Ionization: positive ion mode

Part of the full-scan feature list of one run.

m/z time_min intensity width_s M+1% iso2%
715.468 15.81 1.6e1 10 - -
615.504 15.81 1.1e1 11 - -
352.318 15.81 9.1e0 5 - -
613.174 15.81 6.1e0 8 - -
113.962 15.83 9.1e0 5 - -
671.262 15.83 5.1e0 8 - -
142.098 15.85 9.1e0 13 - -
205.085 15.85 5.1e0 7 - -
440.354 15.87 1.5e1 7 - -
335.281 15.87 1.2e1 6 - -
291.252 15.87 1.0e1 6 - -
684.207 15.87 7.4e0 8 - -
223.990 15.87 7.1e0 9 - -
396.325 15.88 1.4e1 13 - -
619.427 15.88 8.1e0 6 - -
512.408 15.88 8.1e0 15 - -
124.086 15.88 6.6e0 17 - -
379.298 15.88 4.7e0 11 - -
103.958 15.90 1.4e1 6 - -
538.167 15.90 1.3e1 8 - -
145.957 15.92 1.4e1 7 - -
144.985 15.92 1.4e1 8 - -
112.018 15.92 9.1e0 11 - -
135.972 15.92 5.1e0 10 - -
113.967 15.92 5.1e0 10 - -
171.150 15.93 1.4e1 13 - -
172.987 15.93 1.1e1 14 - -
716.210 15.93 7.1e0 5 - -
291.256 15.93 7.1e0 7 - -
100.976 15.93 5.5e0 8 - -
136.019 15.95 1.0e1 20 - -
730.490 15.95 7.1e0 11 - -
203.972 15.95 3.0e0 9 - -
537.163 15.97 2.0e1 13 - -
438.381 15.97 1.7e1 18 - -
117.064 15.97 4.1e0 10 - -
101.968 15.98 1.2e1 28 - -
611.192 15.98 1.2e1 16 - -
350.259 15.98 6.1e0 6 - -
538.158 16.00 1.7e1 7 - -
624.310 16.00 1.0e1 8 - -
566.306 16.00 7.1e0 7 - -
106.907 16.02 1.4e1 21 - -
686.174 16.02 8.5e0 11 - -
133.976 16.02 7.1e0 9 - -
482.408 16.04 1.8e1 9 - -
658.512 16.04 1.6e1 12 - -
140.999 16.04 1.3e1 5 - -
111.016 16.04 1.3e1 3 - -
385.345 16.04 1.2e1 4 - -
236.170 16.04 1.1e1 4 - -
103.956 16.04 8.1e0 6 - -
106.903 16.04 7.1e0 9 - -
715.198 16.05 9.1e0 11 - -
452.377 16.05 7.1e0 9 - -
600.465 16.05 5.1e0 10 - -
484.391 16.07 1.6e1 18 - -
142.098 16.07 1.2e1 8 - -
108.909 16.07 1.0e1 7 - -
284.910 16.07 8.1e0 8 - -
611.179 16.09 1.1e1 16 - -
100.079 16.09 8.1e0 6 - -
612.179 16.09 8.1e0 9 - -
539.179 16.09 6.1e0 14 - -
240.276 16.09 5.1e0 8 - -
149.936 16.10 1.9e1 17 - -
440.358 16.10 1.8e1 7 - -
245.880 16.10 1.7e1 9 - -
100.012 16.10 8.9e0 17 - -
142.983 16.10 3.0e0 6 - -
171.147 16.12 1.5e1 12 - -
149.025 16.12 1.1e1 11 - -
528.411 16.12 1.0e1 7 - -
101.009 16.12 7.9e0 7 - -
406.320 16.14 6.3e0 6 - -
422.366 16.14 6.1e0 14 - -
246.902 16.14 3.0e0 4 - -
440.366 16.15 1.6e1 7 - -
153.127 16.15 6.1e0 5 - -
520.136 16.15 3.0e0 9 - -
427.383 16.19 1.3e1 6 - -
108.905 16.19 1.2e1 14 - -
139.989 16.19 7.1e0 13 - -
117.067 16.19 5.1e0 12 - -
394.360 16.19 5.1e0 13 - -
167.105 16.19 2.0e0 6 - -
145.956 16.21 1.3e1 11 - -
112.015 16.21 6.1e0 8 - -
487.366 16.21 4.1e0 6 - -
229.196 16.21 3.0e0 10 - -
105.959 16.22 8.1e0 19 - -
678.267 16.22 3.0e0 9 - -
115.967 16.24 2.0e1 11 - -
273.173 16.24 4.1e0 12 - -
190.955 16.24 3.0e0 5 - -
143.956 16.26 1.8e1 8 - -
184.985 16.26 1.3e1 10 - -
527.443 16.26 6.1e0 9 - -
357.265 16.26 6.1e0 19 - -
379.306 16.26 5.1e0 10 - -
